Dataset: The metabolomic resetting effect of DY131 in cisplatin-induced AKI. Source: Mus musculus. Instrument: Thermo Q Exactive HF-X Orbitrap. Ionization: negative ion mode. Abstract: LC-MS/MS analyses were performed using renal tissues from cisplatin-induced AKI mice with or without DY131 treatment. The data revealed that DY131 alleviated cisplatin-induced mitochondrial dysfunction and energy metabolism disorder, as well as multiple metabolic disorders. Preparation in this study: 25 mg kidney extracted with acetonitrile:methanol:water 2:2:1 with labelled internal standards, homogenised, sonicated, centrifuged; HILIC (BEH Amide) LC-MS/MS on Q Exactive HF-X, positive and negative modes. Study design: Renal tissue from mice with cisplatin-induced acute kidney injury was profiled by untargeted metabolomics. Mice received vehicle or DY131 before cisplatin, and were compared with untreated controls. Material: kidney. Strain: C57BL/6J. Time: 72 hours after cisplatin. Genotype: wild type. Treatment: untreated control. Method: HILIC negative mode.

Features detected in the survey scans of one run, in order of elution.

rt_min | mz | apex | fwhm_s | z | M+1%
4.15 | 269.066 | 2.2e5 | 3 | - | -
4.15 | 157.122 | 9.6e4 | 60 | - | -
4.15 | 210.016 | 3.0e4 | 7 | - | -
4.17 | 148.039 | 7.5e4 | 61 | - | -
4.17 | 254.015 | 6.8e4 | 12 | - | -
4.18 | 119.975 | 1.1e5 | 12 | - | -
4.18 | 249.078 | 9.7e4 | 6 | - | -
4.18 | 143.107 | 5.4e4 | 31 | - | -
4.18 | 177.039 | 3.5e4 | 14 | - | -
4.18 | 284.125 | 3.2e4 | 6 | - | -
4.20 | 133.015 | 8.7e4 | 9 | - | -
4.20 | 113.034 | 8.2e4 | 8 | - | -
4.20 | 211.081 | 5.4e4 | 4 | - | -
4.20 | 469.099 | 5.3e4 | 6 | - | -
4.21 | 197.092 | 1.4e5 | 6 | - | -
4.21 | 302.055 | 1.1e5 | 3 | - | -
4.21 | 152.034 | 1.1e5 | 127 | - | -
4.21 | 451.089 | 6.9e4 | 6 | - | -
4.21 | 308.077 | 6.4e4 | 6 | - | -
4.21 | 218.006 | 5.5e4 | 19 | - | -
4.21 | 461.249 | 4.5e4 | 4 | - | -
4.23 | 144.011 | 1.7e5 | 11 | - | -
4.23 | 116.070 | 7.8e4 | 7 | - | -
4.23 | 296.073 | 5.8e4 | 5 | - | -
4.23 | 191.978 | 2.6e4 | 35 | - | -
4.24 | 73.028 | 5.2e4 | 62 | - | -
4.24 | 241.217 | 2.0e4 | 12 | - | -
4.26 | 261.007 | 1.1e5 | 6 | - | -
4.26 | 79.956 | 7.7e4 | 44 | - | -
4.26 | 159.029 | 3.7e4 | 23 | - | -
4.26 | 211.108 | 3.3e4 | 5 | - | -
4.26 | 214.014 | 2.9e4 | 7 | - | -
4.27 | 204.052 | 4.7e4 | 29 | - | -
4.27 | 290.001 | 3.1e4 | 13 | - | -
4.27 | 228.990 | 1.5e4 | 24 | - | -
4.29 | 251.103 | 2.6e4 | 7 | - | -
4.31 | 146.965 | 2.4e5 | 21 | - | -
4.31 | 197.042 | 9.1e4 | 19 | - | -
4.31 | 199.071 | 2.5e4 | 14 | - | -
4.32 | 220.064 | 5.6e4 | 4 | - | -
4.32 | 92.024 | 3.0e4 | 30 | - | -
4.32 | 140.045 | 2.6e4 | 7 | - | -
4.32 | 194.045 | 2.0e4 | 6 | - | -
4.32 | 139.050 | 1.8e4 | 7 | - | -
4.32 | 80.964 | 1.8e4 | 24 | - | -
4.32 | 149.045 | 1.4e4 | 9 | - | -
4.34 | 568.269 | 1.5e5 | 5 | - | -
4.34 | 269.066 | 7.6e4 | 5 | - | -
4.34 | 159.065 | 2.7e4 | 12 | - | -
4.34 | 253.092 | 2.5e4 | 8 | - | -
4.34 | 345.080 | 1.9e4 | 10 | - | -
4.35 | 254.114 | 1.7e5 | 12 | - | -
4.35 | 115.039 | 1.6e5 | 86 | - | -
4.35 | 129.029 | 1.6e5 | 5 | - | -
4.35 | 242.078 | 9.0e4 | 6 | - | -
4.35 | 109.051 | 7.9e4 | 36 | - | -
4.35 | 86.024 | 6.9e4 | 10 | - | -
4.35 | 150.055 | 3.0e4 | 7 | - | -
4.35 | 160.910 | 2.3e4 | 30 | - | -
4.37 | 293.176 | 2.0e4 | 15 | - | -
4.37 | 224.051 | 1.4e4 | 7 | - | -
4.38 | 160.039 | 2.6e4 | 22 | - | -
4.38 | 235.181 | 1.5e4 | 22 | - | -
4.40 | 177.033 | 2.0e5 | 6 | - | -
4.40 | 153.029 | 6.6e4 | 6 | - | -
4.40 | 319.139 | 5.4e4 | 5 | - | -
4.40 | 172.097 | 3.0e4 | 21 | - | -
4.40 | 282.251 | 2.7e4 | 26 | - | -
4.40 | 317.110 | 1.8e4 | 8 | - | -
4.42 | 311.170 | 4.8e4 | 13 | - | -
4.42 | 186.076 | 3.9e4 | 43 | - | -
4.42 | 82.953 | 3.1e4 | 34 | - | -
4.42 | 330.167 | 1.8e4 | 7 | - | -
4.42 | 188.055 | 1.2e4 | 5 | - | -
4.43 | 621.304 | 1.7e5 | 5 | 1 | 38
4.43 | 96.959 | 1.2e5 | 23 | - | -
4.43 | 95.951 | 6.7e4 | 15 | - | -
4.43 | 103.980 | 3.3e4 | 31 | - | -
4.43 | 256.094 | 3.1e4 | 6 | - | -
4.43 | 139.014 | 1.9e4 | 10 | - | -
4.43 | 210.016 | 1.3e4 | 7 | - | -
4.45 | 116.933 | 1.6e5 | 71 | - | -
4.45 | 236.104 | 2.6e4 | 13 | - | -
4.45 | 264.073 | 1.5e4 | 9 | - | -
4.46 | 200.092 | 8.9e4 | 21 | - | -
4.46 | 94.979 | 8.3e4 | 42 | - | -
4.46 | 166.050 | 7.2e4 | 68 | - | -
4.46 | 230.996 | 6.0e4 | 6 | - | -
4.46 | 227.139 | 3.1e4 | 18 | - | -
4.48 | 110.035 | 9.0e4 | 31 | - | -
4.48 | 595.288 | 7.8e4 | 4 | - | -
4.48 | 209.023 | 1.5e4 | 4 | - | -
4.49 | 206.048 | 1.6e5 | 5 | 1 | 15
4.49 | 144.029 | 6.5e4 | 12 | - | -
4.49 | 126.019 | 5.1e4 | 7 | - | -
4.49 | 150.055 | 2.4e4 | 7 | - | -
4.49 | 168.102 | 1.6e4 | 15 | - | -
4.51 | 88.039 | 2.1e5 | 15 | - | -
4.51 | 182.081 | 2.1e4 | 22 | - | -
4.52 | 496.268 | 1.6e5 | 5 | - | -
4.52 | 278.088 | 1.5e5 | 7 | - | -
4.52 | 140.034 | 5.1e4 | 11 | - | -
4.52 | 316.061 | 4.6e4 | 7 | - | -
4.52 | 270.109 | 4.3e4 | 8 | - | -
4.52 | 188.092 | 2.1e4 | 8 | - | -
4.54 | 314.064 | 1.4e5 | 7 | - | -
4.54 | 260.077 | 8.1e4 | 6 | - | -
4.54 | 86.006 | 6.4e4 | 16 | - | -
4.54 | 254.015 | 5.4e4 | 14 | - | -
4.54 | 132.867 | 4.2e4 | 11 | - | -
4.54 | 212.067 | 3.2e4 | 9 | - | -
4.54 | 170.045 | 2.4e4 | 7 | - | -
4.54 | 247.013 | 1.8e4 | 15 | - | -
4.56 | 308.077 | 7.7e4 | 16 | - | -
4.56 | 206.154 | 4.6e4 | 51 | - | -
4.56 | 409.235 | 3.0e4 | 8 | - | -
4.56 | 284.267 | 2.5e4 | 29 | - | -
4.57 | 95.024 | 6.6e4 | 11 | - | -
4.57 | 295.227 | 1.9e4 | 14 | - | -
4.57 | 297.061 | 1.5e4 | 6 | - | -
4.59 | 256.058 | 1.6e5 | 6 | - | -
4.59 | 258.056 | 5.8e4 | 5 | - | -
4.59 | 199.169 | 2.2e4 | 16 | - | -
4.59 | 219.977 | 2.0e4 | 15 | - | -
4.59 | 192.958 | 1.5e4 | 7 | - | -
4.60 | 185.081 | 2.7e4 | 31 | - | -
4.60 | 220.082 | 2.4e4 | 8 | - | -
4.60 | 293.175 | 2.3e4 | 9 | - | -
4.60 | 299.005 | 1.9e4 | 7 | - | -
4.60 | 359.014 | 1.1e4 | 7 | - | -
4.62 | 183.015 | 9.4e4 | 5 | - | -
4.62 | 113.023 | 6.7e4 | 5 | - | -
4.62 | 203.022 | 6.7e4 | 14 | - | -
4.62 | 215.032 | 2.3e4 | 8 | - | -
4.62 | 193.008 | 1.9e4 | 22 | - | -
4.63 | 222.098 | 2.9e4 | 4 | - | -
4.63 | 236.992 | 1.0e4 | 8 | - | -
4.65 | 108.044 | 1.1e4 | 7 | - | -
4.66 | 218.006 | 7.2e4 | 16 | - | -
4.66 | 102.018 | 5.9e4 | 9 | - | -
4.66 | 169.097 | 2.6e4 | 7 | - | -
4.66 | 154.036 | 2.6e4 | 17 | - | -
4.66 | 297.243 | 2.3e4 | 18 | - | -
4.66 | 107.035 | 1.5e4 | 9 | - | -
4.68 | 374.992 | 2.4e4 | 8 | - | -
4.70 | 177.040 | 1.9e4 | 8 | - | -
4.71 | 160.060 | 1.2e5 | 12 | - | -
4.71 | 146.045 | 1.1e5 | 4 | - | -
4.71 | 131.034 | 6.7e4 | 42 | - | -
4.71 | 253.092 | 5.3e4 | 7 | - | -
4.71 | 193.071 | 4.5e4 | 4 | - | -
4.71 | 139.050 | 2.0e4 | 6 | - | -
4.73 | 123.901 | 2.1e5 | 49 | - | -
4.73 | 322.060 | 5.9e4 | 4 | - | -
4.73 | 167.012 | 5.6e4 | 4 | - | -
4.73 | 246.074 | 4.1e4 | 4 | - | -
4.74 | 112.998 | 7.6e4 | 13 | - | -
4.74 | 179.037 | 5.6e4 | 10 | - | -
4.74 | 183.015 | 5.4e4 | 7 | - | -
4.74 | 337.115 | 3.5e4 | 6 | - | -
4.74 | 118.040 | 2.9e4 | 5 | - | -
4.74 | 325.184 | 2.4e4 | 31 | - | -
4.76 | 328.980 | 1.6e5 | 4 | - | -
4.76 | 257.114 | 1.5e5 | 6 | - | -
4.76 | 78.958 | 1.3e5 | 4 | - | -
4.76 | 191.019 | 7.4e4 | 6 | - | -
4.76 | 162.055 | 3.3e4 | 21 | - | -
4.76 | 176.987 | 2.2e4 | 8 | - | -
4.77 | 286.002 | 2.3e5 | 4 | - | -
4.77 | 150.041 | 2.2e5 | 4 | - | -
4.77 | 125.899 | 9.2e4 | 22 | - | -
4.77 | 237.973 | 2.9e4 | 5 | - | -
4.79 | 171.102 | 1.1e5 | 118 | - | -
4.79 | 158.081 | 1.0e5 | 6 | - | -
4.79 | 114.018 | 7.6e4 | 44 | - | -
4.79 | 137.023 | 4.7e4 | 16 | - | -
4.79 | 188.092 | 3.1e4 | 6 | - | -
4.79 | 74.023 | 3.0e4 | 11 | - | -
4.80 | 314.172 | 3.8e4 | 9 | - | -
4.82 | 288.076 | 1.4e5 | 7 | - | -
4.82 | 296.183 | 1.1e5 | 4 | - | -
4.82 | 278.088 | 9.9e4 | 8 | - | -
4.82 | 129.678 | 6.7e4 | 4 | - | -
4.82 | 187.097 | 5.2e4 | 12 | - | -
4.82 | 226.075 | 4.2e4 | 6 | - | -
4.82 | 125.034 | 3.9e4 | 64 | - | -
4.83 | 398.265 | 1.0e5 | 4 | - | -
4.83 | 240.160 | 2.5e4 | 8 | - | -
4.85 | 208.118 | 2.0e5 | 4 | - | -
4.85 | 212.090 | 1.6e5 | 5 | - | -
4.85 | 256.235 | 7.1e4 | 89 | - | -
4.85 | 118.040 | 3.6e4 | 18 | - | -
4.85 | 189.066 | 1.8e4 | 4 | - | -
4.86 | 227.139 | 6.4e4 | 6 | - | -
4.86 | 316.116 | 4.7e4 | 7 | - | -
4.86 | 172.957 | 3.6e4 | 21 | - | -
4.86 | 253.217 | 3.4e4 | 28 | - | -
4.88 | 137.035 | 4.1e4 | 4 | - | -
4.89 | 120.011 | 1.7e5 | 7 | - | -
4.89 | 135.049 | 8.5e4 | 20 | - | -
4.89 | 96.008 | 5.6e4 | 15 | - | -
4.91 | 131.993 | 1.5e5 | 7 | - | -
4.91 | 190.994 | 5.5e4 | 5 | - | -
4.91 | 250.963 | 5.1e4 | 4 | - | -
4.91 | 105.978 | 3.8e4 | 3 | - | -
4.91 | 163.024 | 2.2e4 | 6 | - | -
4.92 | 283.077 | 7.0e4 | 6 | - | -
4.92 | 144.029 | 6.5e4 | 8 | - | -
4.92 | 145.006 | 4.3e4 | 8 | - | -
4.97 | 139.025 | 8.7e4 | 6 | - | -
4.97 | 109.051 | 5.7e4 | 19 | - | -
4.97 | 341.083 | 4.4e4 | 8 | - | -
4.97 | 235.973 | 1.7e4 | 14 | - | -
4.99 | 123.901 | 2.4e5 | 21 | - | -
4.99 | 86.006 | 2.9e4 | 5 | - | -
4.99 | 185.081 | 2.6e4 | 18 | - | -
4.99 | 370.079 | 2.5e4 | 4 | - | -
4.99 | 295.227 | 2.0e4 | 8 | - | -
5.00 | 288.076 | 1.3e5 | 6 | - | -
5.00 | 112.998 | 7.0e4 | 11 | - | -
5.00 | 197.042 | 5.2e4 | 15 | - | -
5.00 | 254.015 | 4.7e4 | 16 | - | -
5.00 | 309.170 | 4.4e4 | 22 | - | -
5.00 | 165.054 | 4.0e4 | 7 | - | -
5.00 | 226.083 | 3.3e4 | 6 | - | -
5.00 | 241.217 | 2.2e4 | 12 | - | -
5.00 | 335.120 | 2.2e4 | 4 | - | -
5.00 | 314.064 | 2.1e4 | 10 | - | -
5.00 | 168.102 | 1.7e4 | 16 | - | -
5.02 | 215.032 | 5.6e4 | 7 | - | -
5.02 | 311.077 | 5.4e4 | 21 | - | -
5.02 | 146.023 | 4.3e4 | 25 | - | -
5.02 | 226.996 | 2.1e4 | 16 | - | -
5.03 | 181.047 | 1.8e5 | 5 | - | -
5.03 | 203.022 | 9.1e4 | 20 | - | -
5.03 | 229.118 | 8.5e4 | 5 | - | -
5.03 | 244.043 | 4.6e4 | 4 | - | -
5.03 | 209.066 | 3.6e4 | 10 | - | -
5.03 | 234.975 | 3.2e4 | 17 | - | -
5.03 | 219.976 | 3.1e4 | 17 | - | -
5.05 | 259.130 | 9.3e4 | 5 | - | -
5.05 | 144.065 | 5.5e4 | 4 | - | -
5.05 | 237.087 | 5.1e4 | 4 | - | -
5.05 | 92.024 | 3.2e4 | 22 | - | -
5.05 | 231.940 | 1.8e4 | 6 | - | -
5.06 | 227.201 | 1.9e4 | 10 | - | -
5.06 | 225.168 | 1.2e4 | 6 | - | -
5.08 | 126.030 | 6.0e4 | 38 | - | -
5.08 | 247.040 | 3.7e4 | 13 | - | -
5.10 | 272.062 | 1.9e5 | 12 | - | -
5.10 | 299.072 | 1.6e5 | 8 | - | -
5.10 | 142.050 | 1.4e5 | 8 | - | -
5.10 | 215.103 | 1.3e5 | 5 | - | -
5.10 | 245.042 | 1.2e5 | 13 | - | -
5.10 | 374.991 | 3.8e4 | 16 | - | -
5.10 | 127.896 | 3.6e4 | 22 | - | -
5.10 | 160.910 | 2.1e4 | 18 | - | -
5.11 | 187.108 | 1.7e5 | 6 | - | -
5.11 | 174.991 | 1.1e5 | 21 | - | -
5.11 | 124.039 | 7.8e4 | 60 | - | -
5.11 | 137.023 | 4.0e4 | 15 | - | -
5.11 | 236.077 | 2.4e4 | 7 | - | -
5.11 | 253.092 | 1.7e4 | 10 | - | -
5.13 | 154.036 | 4.7e4 | 16 | - | -
5.13 | 82.029 | 1.5e4 | 6 | - | -
5.14 | 139.025 | 8.5e4 | 6 | - | -
5.14 | 290.055 | 3.7e4 | 5 | - | -
5.14 | 132.867 | 3.2e4 | 18 | - | -
5.14 | 93.033 | 1.8e4 | 6 | - | -
5.16 | 146.965 | 2.1e5 | 16 | - | -
5.16 | 102.018 | 1.6e5 | 8 | - | -
5.16 | 306.033 | 9.8e4 | 7 | - | -
5.16 | 129.055 | 8.6e4 | 49 | - | -
5.16 | 110.024 | 6.4e4 | 40 | - | -
5.16 | 100.039 | 5.7e4 | 7 | - | -
5.16 | 230.046 | 3.7e4 | 6 | - | -
5.16 | 192.066 | 1.7e4 | 15 | - | -
5.17 | 244.066 | 2.1e5 | 4 | - | -
5.17 | 147.065 | 1.0e5 | 6 | - | -
5.17 | 258.145 | 4.0e4 | 7 | - | -
5.17 | 190.036 | 2.9e4 | 11 | - | -
5.17 | 315.081 | 2.6e4 | 6 | - | -
5.17 | 134.864 | 2.5e4 | 18 | - | -
5.17 | 293.175 | 1.8e4 | 5 | - | -
5.19 | 369.121 | 1.7e5 | 6 | - | -
5.19 | 267.073 | 5.8e4 | 6 | - | -
5.19 | 135.030 | 5.8e4 | 10 | - | -
5.19 | 192.958 | 2.2e4 | 18 | - | -
5.19 | 343.099 | 2.1e4 | 11 | - | -
5.20 | 125.899 | 8.4e4 | 21 | - | -
5.20 | 220.995 | 6.4e4 | 15 | - | -
5.20 | 137.035 | 5.5e4 | 4 | - | -
5.22 | 88.003 | 2.1e5 | 13 | - | -
5.22 | 144.029 | 1.8e5 | 9 | - | -
5.22 | 122.975 | 1.7e5 | 20 | - | -
5.22 | 328.106 | 1.4e5 | 5 | - | -
5.22 | 158.045 | 1.1e5 | 28 | - | -
5.22 | 178.050 | 6.6e4 | 55 | - | -
5.22 | 191.019 | 5.4e4 | 6 | - | -
5.22 | 327.181 | 5.0e4 | 21 | - | -
5.22 | 245.992 | 4.0e4 | 6 | - | -
5.22 | 167.012 | 3.7e4 | 6 | - | -
5.22 | 297.243 | 3.2e4 | 23 | - | -
5.22 | 284.267 | 2.8e4 | 21 | - | -
5.23 | 160.060 | 1.9e5 | 5 | - | -
5.23 | 152.995 | 1.4e5 | 10 | - | -
5.23 | 197.092 | 8.2e4 | 17 | - | -
5.25 | 120.037 | 1.4e5 | 41 | - | -
5.27 | 279.233 | 1.5e5 | 163 | - | -
5.28 | 94.980 | 1.0e5 | 11 | - | -
5.30 | 81.952 | 1.8e5 | 5 | - | -
5.30 | 80.964 | 9.7e4 | 6 | - | -
5.30 | 346.990 | 8.0e4 | 5 | - | -
5.31 | 281.996 | 2.2e5 | 6 | - | -
5.31 | 310.036 | 1.6e5 | 5 | - | -
5.31 | 78.958 | 1.4e5 | 7 | - | -
5.31 | 157.122 | 8.5e4 | 15 | - | -
5.33 | 117.018 | 1.3e5 | 13 | - | -
5.33 | 359.050 | 8.9e4 | 10 | - | -
5.34 | 411.983 | 1.6e5 | 7 | - | -
5.34 | 286.977 | 6.4e4 | 7 | - | -
5.34 | 127.014 | 6.1e4 | 49 | - | -
5.36 | 82.953 | 3.9e4 | 9 | - | -
5.37 | 122.975 | 1.1e5 | 10 | - | -
5.37 | 218.006 | 8.9e4 | 16 | - | -
5.37 | 203.022 | 6.5e4 | 11 | - | -
5.37 | 327.181 | 4.3e4 | 14 | - | -
5.39 | 131.034 | 1.6e5 | 17 | - | -
5.39 | 204.087 | 1.5e5 | 5 | - | -
5.39 | 71.013 | 1.4e5 | 7 | - | -
5.39 | 158.909 | 5.0e4 | 5 | - | -
5.39 | 377.099 | 3.7e4 | 8 | - | -
5.40 | 85.028 | 2.3e5 | 14 | - | -
5.40 | 105.018 | 1.9e5 | 15 | - | -
5.40 | 547.167 | 7.3e4 | 4 | - | -
5.40 | 163.024 | 4.4e4 | 10 | - | -
5.40 | 74.024 | 2.1e4 | 12 | - | -
5.42 | 340.103 | 1.4e5 | 3 | - | -
5.42 | 196.001 | 1.4e5 | 10 | - | -
5.42 | 261.028 | 9.2e4 | 6 | - | -
5.42 | 142.050 | 6.9e4 | 41 | - | -
5.42 | 177.039 | 4.9e4 | 11 | - | -
5.42 | 325.184 | 2.2e4 | 9 | - | -
5.43 | 262.069 | 7.7e4 | 4 | - | -
5.43 | 174.991 | 6.8e4 | 15 | - | -
5.43 | 338.055 | 6.1e4 | 3 | - | -
5.43 | 182.031 | 5.8e4 | 10 | - | -
5.43 | 192.033 | 4.6e4 | 11 | - | -
5.43 | 93.033 | 3.9e4 | 6 | - | -
5.43 | 323.079 | 3.7e4 | 4 | - | -
5.43 | 100.003 | 3.6e4 | 9 | - | -
5.43 | 284.267 | 3.3e4 | 7 | - | -
5.43 | 297.243 | 3.0e4 | 7 | - | -
5.45 | 123.901 | 1.7e5 | 10 | - | -
5.45 | 167.012 | 6.9e4 | 9 | - | -
5.45 | 94.979 | 6.4e4 | 7 | - | -
5.45 | 132.867 | 3.5e4 | 6 | - | -
5.45 | 265.043 | 2.2e4 | 5 | - | -
5.46 | 96.968 | 8.3e4 | 9 | - | -
5.46 | 208.984 | 6.9e4 | 9 | - | -
5.46 | 132.029 | 6.4e4 | 7 | - | -
5.46 | 301.055 | 5.7e4 | 4 | - | -
5.46 | 73.028 | 4.8e4 | 50 | - | -
5.46 | 302.072 | 3.3e4 | 7 | - | -
5.46 | 168.102 | 1.9e4 | 8 | - | -
5.48 | 150.041 | 1.8e5 | 10 | - | -
5.48 | 207.063 | 4.5e4 | 8 | - | -
5.48 | 212.103 | 4.5e4 | 10 | - | -
5.48 | 190.036 | 4.1e4 | 12 | - | -
5.48 | 156.066 | 2.8e4 | 5 | - | -
5.49 | 146.965 | 2.2e5 | 6 | - | -
5.49 | 199.968 | 1.3e5 | 5 | - | -
5.49 | 315.081 | 9.6e4 | 6 | - | -
5.49 | 125.899 | 7.3e4 | 12 | - | -
5.49 | 359.050 | 5.8e4 | 5 | - | -
5.49 | 288.061 | 4.5e4 | 7 | - | -
5.49 | 254.015 | 2.7e4 | 5 | - | -
5.49 | 127.896 | 2.5e4 | 6 | - | -
5.51 | 295.227 | 2.8e4 | 6 | - | -
5.51 | 241.217 | 1.3e4 | 4 | - | -
5.53 | 75.007 | 1.3e5 | 335 | - | -
5.53 | 309.170 | 3.9e4 | 7 | - | -
5.53 | 185.081 | 2.5e4 | 4 | - | -
5.54 | 85.003 | 1.1e5 | 69 | - | -
5.54 | 94.029 | 1.1e5 | 90 | - | -
5.54 | 178.050 | 7.7e4 | 50 | - | -
5.54 | 126.030 | 6.2e4 | 39 | - | -
5.54 | 233.154 | 2.9e4 | 5 | - | -
5.56 | 283.068 | 1.5e5 | 4 | - | -
5.56 | 223.081 | 1.3e5 | 3 | - | -
5.56 | 139.050 | 9.7e4 | 3 | - | -
5.56 | 204.936 | 8.9e4 | 4 | - | -
5.56 | 225.168 | 5.6e4 | 5 | - | -
5.57 | 129.055 | 8.3e4 | 42 | - | -
5.59 | 202.938 | 1.3e5 | 6 | - | -
5.60 | 604.866 | 2.2e5 | 5 | - | -
5.60 | 844.830 | 1.9e5 | 4 | - | -
5.60 | 187.000 | 1.8e5 | 5 | - | -
5.60 | 132.945 | 1.3e5 | 6 | - | -
5.60 | 980.740 | 1.2e5 | 4 | - | -
